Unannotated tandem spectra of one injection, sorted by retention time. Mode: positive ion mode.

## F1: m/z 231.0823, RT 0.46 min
m/e | Relative intensity
231.0826 | 100
218.0649 | 9
215.0984 | 7
213.0924 | 15
213.0422 | 10
209.1272 | 9
205.1560 | 9
203.0224 | 5
196.0564 | 5
188.0317 | 6
187.0629 | 7
187.0072 | 8
185.0314 | 6
171.0706 | 8
160.0439 | 9
153.0541 | 6
152.0668 | 7
147.0124 | 6
142.0817 | 6
133.0555 | 8
132.0989 | 13
130.0678 | 14
118.0839 | 14
115.9639 | 6
114.0378 | 9
100.0795 | 8
98.9738 | 5
86.0962 | 30

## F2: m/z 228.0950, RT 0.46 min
m/e | Relative intensity
228.0939 | 11
226.0965 | 9
212.0865 | 31
204.0498 | 10
193.0566 | 12
183.1040 | 12
182.1209 | 5
181.1191 | 8
180.0556 | 5
177.0246 | 6
176.0890 | 10
176.0231 | 7
159.0040 | 4
158.0026 | 8
140.0210 | 4
133.0317 | 12
117.0519 | 11
116.9946 | 8
116.0664 | 8
113.0512 | 8
113.0311 | 7
112.0496 | 100
110.0713 | 8
108.9561 | 11
97.9685 | 6

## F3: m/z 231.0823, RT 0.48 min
m/e | Relative intensity
231.0795 | 100
218.1042 | 6
216.0893 | 7
215.0759 | 4
214.1032 | 9
213.9283 | 7
212.1811 | 6
189.0244 | 7
188.1097 | 5
188.0403 | 6
177.0448 | 5
175.1134 | 7
167.0791 | 7
167.0393 | 4
156.1006 | 4
155.0816 | 6
154.0722 | 4
153.0531 | 6
147.0094 | 5
144.9513 | 5
143.9938 | 7
137.0455 | 6
132.1004 | 19
115.0465 | 5
113.9644 | 5
111.0860 | 9
86.0960 | 8
84.0820 | 5

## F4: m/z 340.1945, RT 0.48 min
m/e | Relative intensity
337.8575 | 6
321.2901 | 7
311.0634 | 14
297.0707 | 7
274.0881 | 8
258.0816 | 6
257.0377 | 6
230.1108 | 9
218.0685 | 6
216.0528 | 6
214.0601 | 7
209.1117 | 7
207.1155 | 7
205.1320 | 9
205.1152 | 6
201.1122 | 7
194.0889 | 7
170.0233 | 9
161.0224 | 7
159.0781 | 6
159.0293 | 11
144.0651 | 7
138.0556 | 8
133.1056 | 33
132.0993 | 100
132.0715 | 6
87.0993 | 7
86.0979 | 33

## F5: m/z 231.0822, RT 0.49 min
m/e | Relative intensity
231.0796 | 100
222.0246 | 8
218.0956 | 10
215.0449 | 10
214.1173 | 6
213.0921 | 11
201.1244 | 7
199.0303 | 7
196.0577 | 11
192.0965 | 10
190.9965 | 5
185.0948 | 6
158.0055 | 12
157.1276 | 9
154.0815 | 10
152.0659 | 7
142.0347 | 8
133.0596 | 7
132.1027 | 67
130.0837 | 13
129.1016 | 13
128.0870 | 6
127.0841 | 13
126.0944 | 8
126.0400 | 10
121.0710 | 6
112.0515 | 12
86.0962 | 29

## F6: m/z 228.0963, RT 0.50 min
m/e | Relative intensity
212.0876 | 33
211.1024 | 4
210.1225 | 10
209.0509 | 8
199.0146 | 9
193.0696 | 12
188.1015 | 21
187.0417 | 7
187.0176 | 13
185.0739 | 9
184.1032 | 10
181.9430 | 10
181.0025 | 9
176.0231 | 15
164.0637 | 6
162.9684 | 9
152.1139 | 10
144.0191 | 10
141.9543 | 11
139.9990 | 7
135.0765 | 11
118.0880 | 10
113.0478 | 10
112.0519 | 100
100.0757 | 15
87.0568 | 12
84.9601 | 16
84.0823 | 15

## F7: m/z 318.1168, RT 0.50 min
m/e | Relative intensity
316.1878 | 18
316.1337 | 58
316.0976 | 30
301.1673 | 9
291.0865 | 9
283.1423 | 14
270.1024 | 9
258.1315 | 9
242.1497 | 9
225.1267 | 10
201.0787 | 12
198.0799 | 8
189.1225 | 13
188.1330 | 8
188.0918 | 16
188.0653 | 9
187.1117 | 10
183.1105 | 8
183.0849 | 12
182.0785 | 100
182.0412 | 9
173.0953 | 16
166.0822 | 17
165.0539 | 27
157.0957 | 8
137.0453 | 65
136.0804 | 9
132.0984 | 11

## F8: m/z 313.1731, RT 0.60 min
m/e | Relative intensity
298.1238 | 7
297.1077 | 11
296.1063 | 29
294.0971 | 13
276.0927 | 17
268.1081 | 7
250.1095 | 10
223.1119 | 16
220.0709 | 10
189.0090 | 6
187.1160 | 7
187.0738 | 7
184.1049 | 11
182.0806 | 100
166.0822 | 8
165.0523 | 26
147.0437 | 10
137.0824 | 7
136.0743 | 62
132.1006 | 77
126.0501 | 8
123.0421 | 9
122.0328 | 7
119.0489 | 14
117.9685 | 7
115.9786 | 8
111.0803 | 7
86.0995 | 19

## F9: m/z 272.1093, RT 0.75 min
m/e | Relative intensity
272.1058 | 100
270.1177 | 9
262.0518 | 7
257.1463 | 8
257.0647 | 7
254.1574 | 9
254.0762 | 13
249.0389 | 15
248.0190 | 7
226.0659 | 8
225.0984 | 8
225.0018 | 10
191.0188 | 9
190.0123 | 7
186.1191 | 8
166.0683 | 7
162.0499 | 8
158.0936 | 9
154.0460 | 9
142.0963 | 10
141.0713 | 10
138.0466 | 10
136.0841 | 10
135.0549 | 9
132.1054 | 12
124.0632 | 8
116.0699 | 14
84.0811 | 7

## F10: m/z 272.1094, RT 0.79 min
m/e | Relative intensity
272.1090 | 100
270.0459 | 4
263.1289 | 5
263.0496 | 12
256.0567 | 7
254.1586 | 8
254.1348 | 5
253.1587 | 5
251.0943 | 6
195.1317 | 6
195.1097 | 5
193.0938 | 4
187.0854 | 4
179.9750 | 5
168.1017 | 5
166.0901 | 4
160.1049 | 6
159.0260 | 4
155.0804 | 5
153.0638 | 4
130.0880 | 5
127.0842 | 12
126.1261 | 5
117.0720 | 5
111.9788 | 6
86.0992 | 4
84.0816 | 4
84.0466 | 4

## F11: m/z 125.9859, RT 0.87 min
m/e | Relative intensity
121.9827 | 11
102.9697 | 35
84.9613 | 100

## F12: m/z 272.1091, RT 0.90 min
m/e | Relative intensity
272.1062 | 100
270.0737 | 4
267.0287 | 3
250.0071 | 2
248.9994 | 3
241.0630 | 6
229.9380 | 4
226.0607 | 4
225.9671 | 5
220.0630 | 4
217.0371 | 5
196.0452 | 4
194.9387 | 3
193.0885 | 5
181.0800 | 3
181.0136 | 4
179.0911 | 6
178.0318 | 5
175.1152 | 3
173.0913 | 11
171.0805 | 6
165.1000 | 4
165.0668 | 4
156.1089 | 7
124.9904 | 6
116.0683 | 5
112.0402 | 4
86.0958 | 6

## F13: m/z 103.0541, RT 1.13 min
m/e | Relative intensity
103.0546 | 100
84.9611 | 19

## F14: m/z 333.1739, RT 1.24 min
m/e | Relative intensity
318.1286 | 4
316.1515 | 8
313.0315 | 4
306.1421 | 5
305.1686 | 5
299.1671 | 4
273.0195 | 4
261.1499 | 5
242.1389 | 4
241.0472 | 4
230.0312 | 4
217.0796 | 5
214.9538 | 4
214.0947 | 4
202.0908 | 6
200.0977 | 4
189.0905 | 8
188.0680 | 4
171.0711 | 4
168.0930 | 7
167.0882 | 17
166.0854 | 100
159.0271 | 4
148.0411 | 4
137.0688 | 4
135.0597 | 4
131.0547 | 5
120.0795 | 72

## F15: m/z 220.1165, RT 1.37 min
m/e | Relative intensity
220.1188 | 100
204.0276 | 12
202.1295 | 12
202.1074 | 9
201.1192 | 24
201.0822 | 13
195.0068 | 13
191.0215 | 13
175.0833 | 9
173.1190 | 19
163.0399 | 11
159.0951 | 10
155.0646 | 14
133.1075 | 11
125.0688 | 12
124.0944 | 12
119.0451 | 10
116.0165 | 16
103.0756 | 12
90.0528 | 26
86.0968 | 7

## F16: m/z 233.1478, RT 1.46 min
m/e | Relative intensity
233.1465 | 100
216.0233 | 8
215.1388 | 20
209.9538 | 10
205.0427 | 8
205.0203 | 8
198.0892 | 7
188.1435 | 15
187.1515 | 13
182.0055 | 7
175.1197 | 10
164.9976 | 10
158.0118 | 7
156.0945 | 12
133.1043 | 17
132.0990 | 13
130.0893 | 13
129.1014 | 16
126.0587 | 7
124.0623 | 11
120.0470 | 11
112.9911 | 8
102.0845 | 9
100.0748 | 8
100.0515 | 11
99.0542 | 9
86.0983 | 34
84.0431 | 9

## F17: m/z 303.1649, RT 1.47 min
m/e | Relative intensity
303.1654 | 46
301.1222 | 27
292.1655 | 26
287.0624 | 23
286.1316 | 25
285.1474 | 22
276.0783 | 25
244.0848 | 24
244.0373 | 22
240.1328 | 28
215.1389 | 100
213.1182 | 35
213.0888 | 25
212.1464 | 27
199.0897 | 26
197.1305 | 25
196.1491 | 22
189.1155 | 28
187.1363 | 22
185.0930 | 26
173.0560 | 39
172.0690 | 40
155.1140 | 40
147.0211 | 20
143.1157 | 24
132.1058 | 48
118.0860 | 56
86.1007 | 35

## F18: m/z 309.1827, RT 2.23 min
m/e | Relative intensity
309.1846 | 19
307.2084 | 16
307.1796 | 21
302.1685 | 14
294.1097 | 26
288.2042 | 13
272.1698 | 31
248.1052 | 22
244.1610 | 36
244.1367 | 14
238.1174 | 13
220.1033 | 12
215.1309 | 15
212.1303 | 12
211.1321 | 15
201.1182 | 15
187.1415 | 12
183.1173 | 12
176.1202 | 14
175.1184 | 48
158.0925 | 13
147.1147 | 20
136.0749 | 12
131.0818 | 19
129.1020 | 21
120.0781 | 28
110.0732 | 19
86.0976 | 100

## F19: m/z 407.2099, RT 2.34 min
m/e | Relative intensity
407.2101 | 89
405.2211 | 22
405.1950 | 20
405.1691 | 15
400.7128 | 21
399.1998 | 16
398.2047 | 86
328.1939 | 23
294.1806 | 44
288.1390 | 16
285.1098 | 16
263.1386 | 16
247.1047 | 45
246.1214 | 16
201.1264 | 27
199.1060 | 19
159.1173 | 15
156.0737 | 14
147.1106 | 77
137.0813 | 19
136.0751 | 100
130.0604 | 14
129.1019 | 28
120.0820 | 52
116.0686 | 37
86.1005 | 16
84.0829 | 20
84.0459 | 24

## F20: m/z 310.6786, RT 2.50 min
m/e | Relative intensity
310.6745 | 22
309.1682 | 15
309.1186 | 15
308.6821 | 9
303.1884 | 9
292.1996 | 7
260.1933 | 8
246.1339 | 9
245.0821 | 6
229.1180 | 6
227.1160 | 6
205.0952 | 28
177.1046 | 9
171.1103 | 8
158.0934 | 6
148.0569 | 6
139.1094 | 8
136.0721 | 7
130.0883 | 9
129.1042 | 12
121.0830 | 11
120.0791 | 100
116.0728 | 12
112.0924 | 8
103.0409 | 6
93.0677 | 7
86.0982 | 32
84.0820 | 15

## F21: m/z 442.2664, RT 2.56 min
m/e | Relative intensity
442.2683 | 100
440.2297 | 14
439.7371 | 8
427.1970 | 8
425.2492 | 9
343.2014 | 10
328.1831 | 8
327.2042 | 15
313.1816 | 8
277.1907 | 14
229.1504 | 11
217.1167 | 8
215.1397 | 29
215.1031 | 13
214.1173 | 25
213.1233 | 26
211.1070 | 8
211.0753 | 7
206.1139 | 42
205.1317 | 12
202.0882 | 8
186.1234 | 19
185.0991 | 10
169.0955 | 8
129.1014 | 10
116.0710 | 13
110.0714 | 11
86.0973 | 20

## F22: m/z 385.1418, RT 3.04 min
m/e | Relative intensity
383.2141 | 5
370.1766 | 2
304.1714 | 17
303.1690 | 100
301.1552 | 8
273.1211 | 3
245.1263 | 4
181.1021 | 7
180.1005 | 74
136.0733 | 3
126.0549 | 3
124.0745 | 9
120.0810 | 2
116.0702 | 7
86.0965 | 5

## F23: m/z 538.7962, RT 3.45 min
m/e | Relative intensity
537.2679 | 19
537.2479 | 21
536.6013 | 15
536.3260 | 16
536.2641 | 26
535.6401 | 12
530.2513 | 14
444.1981 | 12
433.2213 | 57
432.7217 | 100
422.1730 | 13
404.2134 | 16
337.1972 | 12
244.1170 | 13
231.1043 | 12
215.1349 | 20
213.1576 | 23
213.1218 | 35
212.0982 | 15
175.1169 | 18
170.0630 | 16
169.1322 | 15
159.0924 | 14
121.0812 | 13
120.0789 | 21
116.0727 | 18
86.0976 | 49
84.0430 | 12

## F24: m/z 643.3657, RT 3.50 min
m/e | Relative intensity
641.8465 | 5
641.3333 | 12
641.2719 | 5
640.9956 | 6
640.8470 | 5
640.3479 | 12
640.0252 | 4
568.3343 | 4
518.2670 | 5
375.0815 | 4
369.2273 | 4
341.1455 | 4
334.1808 | 15
333.1749 | 100
320.1685 | 5
301.1568 | 4
272.1720 | 6
236.1233 | 14
214.1237 | 7
196.1312 | 5
173.1265 | 5
136.0759 | 6
129.1029 | 7
120.0819 | 5
110.0695 | 4
86.0979 | 7
84.0825 | 5
84.0479 | 4

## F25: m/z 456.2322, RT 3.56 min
m/e | Relative intensity
456.2329 | 27
454.2794 | 15
454.2202 | 18
454.1856 | 11
453.2550 | 10
453.2053 | 21
392.2158 | 7
360.1901 | 14
341.1718 | 46
313.1725 | 9
301.1547 | 7
293.1376 | 8
262.1449 | 8
229.1535 | 16
217.1455 | 8
216.1438 | 11
215.1347 | 14
199.1776 | 12
183.1500 | 12
182.1148 | 8
147.1123 | 7
136.0739 | 7
133.0843 | 7
133.0293 | 8
126.0556 | 9
120.0819 | 19
116.0699 | 100
86.0972 | 23

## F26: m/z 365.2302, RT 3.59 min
m/e | Relative intensity
365.2254 | 64
363.6921 | 36
349.1921 | 53
348.1636 | 36
347.2162 | 70
347.1830 | 55
346.1859 | 41
345.1701 | 36
329.2056 | 100
311.1978 | 34
303.1930 | 57
301.1423 | 46
291.1931 | 45
255.1779 | 36
254.2031 | 73
253.1908 | 63
207.1381 | 53
185.1113 | 35
161.1304 | 51
159.1108 | 55
157.1016 | 77
147.1209 | 48
130.0847 | 57
128.0589 | 37
121.0866 | 35
120.0800 | 64
95.0873 | 34
86.0955 | 50

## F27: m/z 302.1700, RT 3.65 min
m/e | Relative intensity
290.2882 | 19
287.0834 | 100
283.1987 | 76
259.0841 | 80
258.0749 | 19
257.1458 | 33
254.1250 | 22
247.1608 | 27
215.0592 | 22
207.1365 | 22
205.1167 | 21
203.0719 | 23
195.0832 | 26
183.1107 | 18
180.1002 | 66
170.9910 | 17
163.0732 | 26
150.0534 | 20
143.0781 | 40
142.9892 | 17
133.0720 | 20
126.0284 | 16
122.0608 | 16
121.0935 | 23
117.0713 | 18
111.0434 | 21
110.0698 | 20
86.1009 | 16

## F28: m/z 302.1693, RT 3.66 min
m/e | Relative intensity
302.1664 | 34
288.0602 | 34
287.0836 | 91
283.1891 | 100
283.1525 | 29
271.1551 | 26
262.0855 | 44
259.0881 | 52
258.0692 | 31
257.1538 | 27
251.1225 | 27
247.1670 | 34
223.1678 | 19
222.0969 | 21
220.0776 | 27
212.1497 | 20
192.0765 | 20
180.1002 | 38
157.1024 | 21
155.1007 | 21
153.0131 | 20
151.0735 | 25
149.0945 | 25
132.0266 | 22
124.0804 | 71
123.0781 | 19
113.0591 | 23
105.0701 | 24

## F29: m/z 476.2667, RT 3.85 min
m/e | Relative intensity
476.2650 | 47
474.5647 | 5
474.2815 | 13
473.2774 | 8
473.2366 | 9
462.2552 | 5
458.2737 | 5
451.1697 | 31
370.1968 | 5
369.1928 | 7
352.1765 | 5
351.1811 | 16
333.1721 | 6
329.2102 | 14
317.1768 | 5
311.2074 | 9
262.1626 | 5
247.0838 | 6
239.1116 | 5
197.1298 | 6
185.1657 | 9
175.1183 | 8
157.0981 | 5
130.0494 | 100
120.0783 | 14
88.0371 | 7
86.0981 | 21
84.0454 | 9

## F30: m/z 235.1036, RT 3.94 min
m/e | Relative intensity
229.0280 | 12
224.0952 | 15
223.1445 | 11
219.0502 | 13
211.1136 | 15
203.0840 | 11
199.1095 | 24
194.0826 | 30
193.0976 | 11
189.0862 | 15
185.8207 | 16
185.0672 | 19
181.0869 | 24
180.0801 | 45
172.0802 | 100
170.1096 | 14
169.0969 | 15
164.0647 | 12
163.0788 | 24
161.0994 | 11
159.1139 | 11
154.0626 | 19
153.0585 | 22
152.0512 | 14
143.0837 | 11
131.9734 | 25
113.9645 | 12
111.9662 | 13

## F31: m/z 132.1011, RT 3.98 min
m/e | Relative intensity
132.1012 | 100
86.0971 | 56

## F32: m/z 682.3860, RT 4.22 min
m/e | Relative intensity
682.3883 | 89
680.3560 | 7
667.2518 | 14
588.2936 | 20
587.2852 | 64
562.1744 | 11
464.2167 | 11
439.2224 | 8
432.2437 | 8
416.2088 | 7
398.2213 | 9
397.1015 | 11
379.1004 | 8
337.1902 | 8
329.1793 | 13
301.1489 | 46
300.1302 | 8
299.1364 | 100
298.1260 | 9
288.2040 | 9
241.1192 | 7
235.1058 | 10
216.0975 | 15
188.0994 | 13
180.1016 | 25
175.1161 | 20
173.1318 | 9
86.0975 | 13

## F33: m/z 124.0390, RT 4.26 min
m/e | Relative intensity
124.0395 | 100
113.9688 | 5

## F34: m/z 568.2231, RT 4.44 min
m/e | Relative intensity
565.3907 | 6
549.2061 | 5
547.2172 | 11
546.2121 | 23
545.2050 | 100
530.2071 | 4
529.2094 | 7
528.2031 | 12
527.1976 | 65
509.1779 | 6
465.2534 | 9
448.2477 | 6
447.2400 | 25
430.2308 | 12
429.2295 | 41
412.2269 | 16
411.2200 | 54
409.2014 | 4
394.2145 | 5
393.2098 | 25
373.2774 | 3
355.2589 | 10
231.0899 | 3
229.1490 | 4
215.1317 | 3
89.0596 | 6
86.0976 | 6
80.0572 | 4

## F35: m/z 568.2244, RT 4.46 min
m/e | Relative intensity
566.3868 | 3
566.2664 | 3
565.3866 | 5
547.2125 | 9
546.2119 | 24
545.2088 | 100
529.1976 | 8
528.2008 | 17
527.1983 | 60
509.1870 | 12
466.2525 | 7
465.2513 | 10
448.2432 | 8
447.2372 | 28
430.2326 | 5
429.2310 | 33
412.2212 | 13
411.2198 | 51
393.2075 | 33
374.2900 | 3
373.2682 | 4
357.1730 | 3
355.2574 | 5
355.2285 | 4
227.1766 | 3
177.1106 | 4
133.0869 | 6
102.0716 | 4

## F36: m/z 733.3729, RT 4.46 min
m/e | Relative intensity
669.1210 | 3
391.2858 | 8
375.2831 | 5
374.2736 | 14
373.2717 | 73
371.8270 | 3
356.2655 | 27
356.1681 | 3
355.2619 | 100
337.2483 | 4
335.1895 | 4
303.1741 | 3
261.1860 | 3
255.2082 | 3
249.1445 | 15
239.1714 | 6
231.1386 | 11
227.1743 | 4
223.1566 | 3
207.1425 | 3
203.1406 | 7
199.1471 | 3
187.1442 | 5
185.1311 | 8
165.1207 | 3
149.1181 | 3
147.0813 | 3
135.1161 | 3

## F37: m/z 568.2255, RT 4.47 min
m/e | Relative intensity
548.2053 | 3
547.2057 | 7
546.2068 | 19
545.2094 | 100
543.2012 | 4
531.2011 | 4
529.1913 | 9
528.1982 | 24
527.1983 | 62
510.1889 | 5
509.1922 | 15
492.1874 | 4
491.1699 | 8
465.2574 | 7
448.2372 | 9
447.2404 | 35
430.2379 | 7
429.2317 | 45
412.2207 | 15
411.2186 | 56
394.2065 | 6
393.2100 | 34
374.2668 | 4
355.2583 | 5
309.1358 | 4
213.1236 | 3
120.0777 | 4
89.0619 | 6

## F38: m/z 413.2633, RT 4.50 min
m/e | Relative intensity
413.2652 | 100
411.2869 | 6
411.2498 | 6
411.2111 | 7
409.0581 | 4
397.3082 | 4
397.2418 | 4
395.2638 | 8
377.2307 | 4
377.1937 | 4
375.2675 | 4
359.2274 | 5
357.2339 | 4
288.1899 | 6
267.1398 | 5
252.1091 | 4
249.1455 | 4
241.1817 | 5
241.1213 | 4
224.1269 | 4
211.0933 | 4
201.1301 | 5
190.0785 | 4
185.1378 | 5
145.1023 | 7
141.0724 | 4
99.0808 | 7
85.1034 | 3

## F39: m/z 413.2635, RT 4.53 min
m/e | Relative intensity
413.2635 | 100
411.1955 | 5
397.2660 | 5
396.2321 | 9
394.2631 | 8
393.2510 | 7
393.1956 | 5
376.2537 | 5
375.1747 | 6
373.2692 | 5
358.2639 | 6
357.2063 | 9
355.2707 | 5
341.2118 | 7
339.2277 | 4
316.1984 | 5
297.2193 | 5
271.1464 | 9
267.1557 | 5
257.1548 | 9
224.1300 | 6
198.0531 | 5
161.0926 | 5
135.0807 | 4
117.0704 | 9
95.0851 | 5
86.0964 | 4
85.0637 | 5

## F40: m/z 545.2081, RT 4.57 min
m/e | Relative intensity
545.2064 | 43
543.1738 | 5
542.3565 | 6
542.2754 | 5
527.2009 | 27
525.1598 | 8
509.1818 | 10
465.2458 | 7
448.2339 | 6
447.2463 | 6
430.3007 | 25
430.2328 | 9
429.3008 | 100
429.2295 | 12
428.2024 | 7
427.1857 | 11
411.2877 | 7
411.2199 | 15
373.2764 | 7
356.2713 | 11
355.2670 | 12
301.1898 | 6
300.2781 | 7
255.2106 | 8
156.1411 | 6
145.1118 | 6
133.1026 | 10
81.0694 | 7

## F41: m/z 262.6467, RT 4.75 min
m/e | Relative intensity
261.1332 | 20
259.1494 | 22
259.0871 | 15
253.1233 | 17
244.1291 | 25
242.1383 | 26
241.1306 | 16
241.0981 | 14
233.1302 | 100
224.2859 | 18
224.1244 | 71
215.1182 | 90
215.0886 | 15
211.1301 | 14
206.1094 | 29
204.1072 | 15
203.0586 | 14
197.0637 | 19
196.0899 | 15
189.0775 | 22
178.0733 | 15
177.0863 | 24
175.1119 | 19
173.0684 | 15
169.0652 | 14
165.0494 | 14
143.0848 | 24
101.8851 | 19

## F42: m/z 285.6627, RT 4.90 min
m/e | Relative intensity
283.1603 | 15
272.1539 | 76
269.1007 | 25
263.1525 | 18
260.8577 | 13
260.1433 | 64
253.1353 | 12
251.1412 | 73
251.0957 | 17
243.1756 | 14
242.1326 | 67
234.1304 | 12
233.1314 | 28
229.1066 | 12
224.1220 | 100
215.1174 | 86
206.1122 | 27
196.0900 | 13
194.0949 | 11
193.1111 | 12
191.1012 | 22
186.1409 | 14
185.0809 | 12
184.1019 | 16
163.0888 | 14
159.1179 | 16
153.0743 | 16
81.0689 | 21

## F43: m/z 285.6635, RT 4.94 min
m/e | Relative intensity
274.1516 | 16
272.1564 | 77
269.1472 | 17
264.2241 | 14
263.1472 | 17
261.1538 | 17
260.1440 | 100
251.1393 | 67
243.1374 | 18
242.1320 | 67
233.1259 | 55
224.2274 | 15
224.1226 | 91
217.0588 | 13
215.1203 | 58
206.1167 | 37
203.1010 | 12
199.0618 | 16
196.0954 | 12
191.0984 | 15
185.1336 | 16
176.0811 | 14
168.0956 | 12
149.1318 | 20
139.0636 | 12
95.0835 | 12
83.0865 | 14
81.0766 | 24

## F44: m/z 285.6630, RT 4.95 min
m/e | Relative intensity
281.2251 | 15
272.1569 | 70
269.1087 | 22
265.1499 | 25
263.1476 | 14
260.1442 | 71
254.1411 | 19
251.1409 | 65
245.1380 | 17
242.1358 | 34
234.1208 | 15
233.1296 | 91
231.1750 | 16
225.1200 | 18
224.2172 | 17
224.1212 | 100
215.1212 | 73
209.0757 | 14
206.1147 | 18
201.1161 | 15
200.1126 | 42
196.1037 | 22
185.1364 | 19
184.0936 | 16
173.1361 | 14
161.0495 | 13
159.1181 | 18
145.0973 | 28

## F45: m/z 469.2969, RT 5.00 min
m/e | Relative intensity
467.2537 | 17
466.2570 | 26
465.2508 | 100
458.2943 | 42
457.7859 | 76
449.2888 | 20
448.2442 | 22
447.2391 | 90
446.7775 | 24
446.2788 | 61
437.2736 | 37
431.2708 | 21
430.2317 | 16
429.2301 | 69
428.2669 | 36
419.7625 | 41
419.2651 | 98
411.2205 | 34
410.7592 | 45
410.2573 | 62
401.7502 | 15
401.2540 | 45
392.2469 | 40
373.2721 | 40
356.2701 | 19
355.2598 | 95
161.1293 | 17
159.1147 | 20

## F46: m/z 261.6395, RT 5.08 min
m/e | Relative intensity
256.0825 | 11
250.1318 | 57
245.1934 | 11
241.1255 | 82
233.1238 | 12
233.0753 | 14
232.1211 | 100
231.0615 | 14
225.1217 | 11
223.1122 | 94
222.1031 | 12
214.1066 | 24
211.1335 | 12
205.0922 | 12
204.9928 | 15
204.1148 | 16
199.1488 | 16
191.0998 | 20
190.0989 | 12
184.0987 | 12
183.0806 | 11
178.0849 | 12
173.1333 | 18
171.0265 | 11
166.0831 | 31
147.1124 | 19
146.1065 | 16
145.1037 | 12

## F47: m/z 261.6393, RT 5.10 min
m/e | Relative intensity
250.1295 | 24
244.9693 | 5
241.1259 | 100
232.1218 | 61
228.0691 | 7
223.1161 | 83
222.0974 | 7
218.2488 | 7
214.1073 | 30
210.1019 | 7
205.0963 | 7
201.1020 | 7
200.1041 | 6
196.0885 | 6
193.0360 | 6
191.0742 | 6
180.0992 | 6
175.0300 | 9
171.1153 | 7
171.0822 | 6
165.0252 | 7
163.0650 | 7
159.0289 | 6
147.1147 | 9
137.0540 | 6
107.0867 | 8
103.9425 | 5
83.0902 | 5

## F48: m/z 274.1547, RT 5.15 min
m/e | Relative intensity
265.1451 | 12
263.1501 | 27
260.1440 | 40
256.9344 | 11
256.1715 | 13
255.1691 | 16
251.1806 | 11
250.1372 | 17
245.1379 | 16
242.1058 | 16
233.1281 | 24
227.1228 | 28
224.1246 | 100
223.1104 | 15
215.1128 | 15
214.1726 | 13
198.1069 | 13
187.0859 | 14
184.0918 | 16
183.1012 | 15
173.1349 | 16
162.1363 | 12
154.9871 | 12
153.1256 | 14
147.0439 | 12
133.1029 | 19
111.0417 | 12
107.0818 | 12

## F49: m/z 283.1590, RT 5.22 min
m/e | Relative intensity
283.1619 | 18
274.1568 | 39
272.1537 | 16
263.1475 | 18
262.8449 | 8
262.8152 | 8
260.1475 | 15
254.1409 | 9
251.8905 | 8
251.1404 | 13
242.1330 | 21
233.1274 | 40
232.1198 | 9
224.1252 | 100
215.1180 | 63
209.1194 | 10
206.1188 | 11
203.1045 | 8
200.1125 | 11
199.0950 | 7
196.1697 | 7
196.0906 | 20
187.1017 | 9
174.0860 | 9
147.0863 | 8
127.1127 | 7
121.1018 | 11
81.0710 | 11

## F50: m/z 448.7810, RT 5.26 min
m/e | Relative intensity
447.2367 | 84
446.7823 | 31
446.2805 | 100
437.7745 | 14
437.2695 | 33
436.2634 | 20
430.2830 | 11
430.2244 | 18
429.2295 | 30
419.2500 | 12
415.2794 | 18
413.3040 | 11
412.2526 | 11
411.2169 | 32
401.2552 | 19
393.2081 | 12
391.2915 | 15
371.2593 | 17
355.2622 | 32
301.1401 | 12
299.2454 | 13
217.1190 | 11
185.1317 | 14
161.1318 | 21
159.1181 | 15
147.1136 | 18
121.0377 | 13
95.0892 | 12

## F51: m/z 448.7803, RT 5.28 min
m/e | Relative intensity
447.2443 | 86
447.1942 | 26
446.7806 | 41
446.2792 | 100
437.7735 | 27
437.2727 | 35
436.2655 | 24
430.2120 | 19
429.3013 | 18
429.2299 | 28
427.2622 | 17
419.7617 | 18
419.2610 | 31
410.2643 | 15
408.3278 | 17
401.2496 | 18
355.2611 | 31
353.2479 | 18
279.0976 | 15
267.2098 | 15
233.1581 | 13
221.1511 | 17
185.1310 | 16
159.1166 | 20
147.1129 | 20
139.0487 | 30
136.1212 | 15
99.0816 | 13

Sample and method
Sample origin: Mus musculus
Instrument: maXis
Preparation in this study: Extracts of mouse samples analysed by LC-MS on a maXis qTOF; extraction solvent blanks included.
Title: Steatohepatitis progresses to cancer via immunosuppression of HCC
